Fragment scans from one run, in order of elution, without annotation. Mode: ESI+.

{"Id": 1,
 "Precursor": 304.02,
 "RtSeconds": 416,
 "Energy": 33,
 "peakList": {"199.10": 165,"286.83": 999}}

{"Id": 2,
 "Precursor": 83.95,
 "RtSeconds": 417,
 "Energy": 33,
 "peakList": {"83.75": 999}}

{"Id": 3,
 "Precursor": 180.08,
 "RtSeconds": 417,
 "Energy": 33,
 "peakList": {"122.91": 51,"131.90": 115,"132.98": 742,"134.00": 805,"134.95": 224,"146.98": 54,"150.95": 81,"152.11": 35,"160.97": 135,"162.03": 224,"163.03": 999}}

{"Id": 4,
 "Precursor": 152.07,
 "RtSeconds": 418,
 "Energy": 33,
 "peakList": {"122.94": 718,"124.01": 148,"124.97": 43,"132.97": 136,"134.09": 107,"135.02": 999,"152.01": 113}}

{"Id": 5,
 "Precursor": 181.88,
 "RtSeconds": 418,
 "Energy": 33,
 "peakList": {"133.00": 480,"134.08": 999,"135.02": 375,"135.96": 43,"161.96": 38,"163.01": 65,"163.90": 140}}

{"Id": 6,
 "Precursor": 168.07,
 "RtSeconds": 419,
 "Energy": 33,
 "peakList": {"83.93": 58,"84.85": 36,"120.85": 277,"121.96": 265,"122.98": 58,"131.08": 31,"132.00": 49,"135.08": 43,"139.04": 156,"140.15": 421,"148.96": 329,"149.88": 999,"150.91": 686}}

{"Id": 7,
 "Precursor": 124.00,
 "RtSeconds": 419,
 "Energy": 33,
 "peakList": {"67.90": 76,"94.93": 31,"105.84": 42,"106.90": 999,"123.89": 619}}

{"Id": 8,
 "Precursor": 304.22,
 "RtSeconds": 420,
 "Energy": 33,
 "peakList": {"198.98": 146,"286.80": 999}}

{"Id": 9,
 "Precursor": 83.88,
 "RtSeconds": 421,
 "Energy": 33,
 "peakList": {"55.07": 1,"80.95": 1,"83.85": 999}}

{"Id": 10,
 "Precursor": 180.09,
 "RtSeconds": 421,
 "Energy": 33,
 "peakList": {"123.10": 41,"132.00": 124,"133.00": 844,"133.99": 709,"135.03": 253,"147.00": 48,"151.09": 76,"152.07": 37,"160.28": 37,"161.05": 123,"162.14": 275,"162.94": 999,"180.15": 36}}

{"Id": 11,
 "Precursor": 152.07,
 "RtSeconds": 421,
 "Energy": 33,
 "peakList": {"122.93": 753,"124.04": 158,"125.03": 33,"133.04": 148,"134.17": 104,"135.01": 999,"152.02": 103}}

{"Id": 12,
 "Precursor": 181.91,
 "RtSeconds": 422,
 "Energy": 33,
 "peakList": {"133.01": 477,"134.01": 999,"135.07": 395,"136.09": 53,"162.10": 31,"163.19": 82,"163.99": 147,"165.10": 34}}

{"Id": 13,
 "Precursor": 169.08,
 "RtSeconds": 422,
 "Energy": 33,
 "peakList": {"121.94": 51,"123.01": 35,"139.95": 69,"140.94": 999,"149.96": 105,"151.02": 265,"152.04": 89}}

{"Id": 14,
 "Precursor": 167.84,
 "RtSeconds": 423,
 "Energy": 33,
 "peakList": {"83.95": 189,"84.95": 34,"104.98": 41,"107.02": 37,"120.89": 500,"122.09": 245,"122.91": 91,"125.00": 34,"129.96": 31,"131.87": 65,"134.87": 68,"135.92": 34,"138.94": 229,"140.01": 574,"148.95": 522,"149.89": 999,"151.03": 847}}

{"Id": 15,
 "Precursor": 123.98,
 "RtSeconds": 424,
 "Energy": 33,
 "peakList": {"67.74": 74,"94.86": 33,"105.84": 36,"106.78": 999,"124.02": 704}}

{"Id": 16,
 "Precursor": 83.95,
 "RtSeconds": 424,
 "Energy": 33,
 "peakList": {"83.87": 999}}

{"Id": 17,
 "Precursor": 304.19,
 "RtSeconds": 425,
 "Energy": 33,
 "peakList": {"198.95": 159,"286.23": 191,"286.89": 999}}

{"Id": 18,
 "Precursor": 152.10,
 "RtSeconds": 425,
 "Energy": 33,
 "peakList": {"123.00": 783,"123.99": 163,"125.04": 40,"132.95": 133,"134.02": 160,"135.00": 999,"151.99": 108}}

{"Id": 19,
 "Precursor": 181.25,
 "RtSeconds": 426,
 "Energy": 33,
 "peakList": {"131.95": 37,"132.99": 614,"133.93": 999,"135.00": 370,"136.08": 43,"162.01": 55,"162.99": 239,"164.07": 72}}

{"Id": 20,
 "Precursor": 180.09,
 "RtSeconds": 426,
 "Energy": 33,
 "peakList": {"123.09": 39,"132.01": 104,"133.02": 807,"133.97": 999,"134.91": 275,"151.04": 77,"152.05": 47,"160.92": 123,"161.90": 178,"163.11": 915,"180.03": 39}}

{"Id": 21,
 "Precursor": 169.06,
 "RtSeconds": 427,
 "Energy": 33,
 "peakList": {"122.08": 48,"123.04": 38,"140.34": 143,"140.96": 999,"149.99": 117,"150.99": 258,"152.01": 83}}

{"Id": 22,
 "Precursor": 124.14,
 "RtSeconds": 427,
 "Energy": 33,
 "peakList": {"67.82": 72,"106.00": 35,"107.03": 999,"123.85": 691}}

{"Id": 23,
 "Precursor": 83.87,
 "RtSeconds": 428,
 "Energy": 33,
 "peakList": {"83.89": 999}}

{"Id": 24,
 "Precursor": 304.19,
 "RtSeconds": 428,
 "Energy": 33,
 "peakList": {"199.12": 165,"286.25": 189,"287.01": 999}}

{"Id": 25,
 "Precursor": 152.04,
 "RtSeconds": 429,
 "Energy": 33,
 "peakList": {"88.98": 35,"123.00": 785,"124.02": 190,"124.91": 31,"132.93": 132,"134.07": 158,"134.90": 999,"152.04": 112}}

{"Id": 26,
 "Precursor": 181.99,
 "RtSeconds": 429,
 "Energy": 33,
 "peakList": {"133.07": 470,"134.08": 999,"135.00": 328,"136.09": 52,"162.06": 34,"163.28": 125,"163.96": 235,"164.88": 40}}

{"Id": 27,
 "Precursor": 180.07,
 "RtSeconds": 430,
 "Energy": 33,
 "peakList": {"122.99": 42,"131.96": 127,"133.01": 739,"133.96": 917,"134.97": 241,"151.00": 74,"152.02": 54,"160.85": 135,"161.84": 230,"163.00": 999}}

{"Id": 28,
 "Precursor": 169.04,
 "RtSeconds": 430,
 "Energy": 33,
 "peakList": {"121.84": 44,"123.03": 36,"140.02": 100,"141.01": 999,"149.92": 110,"150.96": 266,"152.03": 84}}

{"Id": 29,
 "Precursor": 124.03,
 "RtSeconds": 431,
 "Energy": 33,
 "peakList": {"67.90": 94,"94.99": 36,"106.41": 189,"107.08": 999,"123.86": 842}}

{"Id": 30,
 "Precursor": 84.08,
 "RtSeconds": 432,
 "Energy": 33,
 "peakList": {"83.88": 999}}

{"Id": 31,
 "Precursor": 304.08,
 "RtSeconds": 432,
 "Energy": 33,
 "peakList": {"199.13": 180,"286.35": 196,"286.95": 999}}

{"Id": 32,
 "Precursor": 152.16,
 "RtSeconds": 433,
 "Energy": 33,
 "peakList": {"122.96": 687,"124.05": 123,"124.96": 33,"132.99": 81,"134.04": 135,"134.94": 999,"151.98": 99}}

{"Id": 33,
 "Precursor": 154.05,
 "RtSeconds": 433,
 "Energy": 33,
 "peakList": {"124.99": 39,"135.79": 999,"136.93": 31,"154.00": 34}}

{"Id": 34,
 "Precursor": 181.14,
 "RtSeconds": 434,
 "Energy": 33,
 "peakList": {"132.14": 50,"133.03": 653,"134.03": 999,"135.05": 341,"136.06": 47,"160.94": 33,"161.96": 84,"163.05": 359,"163.98": 44}}

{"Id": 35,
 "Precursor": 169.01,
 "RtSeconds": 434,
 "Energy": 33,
 "peakList": {"122.01": 36,"123.10": 37,"140.02": 81,"140.98": 999,"149.97": 105,"151.01": 260,"152.10": 87}}

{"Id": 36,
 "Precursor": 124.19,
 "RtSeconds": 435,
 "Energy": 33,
 "peakList": {"67.78": 64,"106.21": 60,"106.82": 999,"124.00": 635}}

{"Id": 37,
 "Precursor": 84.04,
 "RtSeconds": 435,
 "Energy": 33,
 "peakList": {"83.85": 999}}

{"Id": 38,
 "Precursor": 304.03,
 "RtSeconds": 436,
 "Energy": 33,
 "peakList": {"198.97": 151,"286.80": 999}}

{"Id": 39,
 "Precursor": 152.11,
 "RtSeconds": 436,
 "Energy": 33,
 "peakList": {"122.95": 789,"123.87": 145,"124.88": 50,"133.00": 110,"133.97": 100,"135.06": 999,"151.95": 122}}

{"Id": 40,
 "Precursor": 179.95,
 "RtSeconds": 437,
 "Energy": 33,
 "peakList": {"122.89": 61,"131.96": 165,"133.07": 636,"134.05": 476,"135.01": 182,"146.79": 36,"150.99": 99,"151.91": 59,"161.00": 196,"161.91": 221,"163.14": 999,"179.88": 42}}

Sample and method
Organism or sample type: Nicotiana tabacum
This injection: material: leaf; method: LC-MS positive ion mode, Thermo LTQ; strain: White Burley
Data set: M-CMV infected Nicotiana tabacum
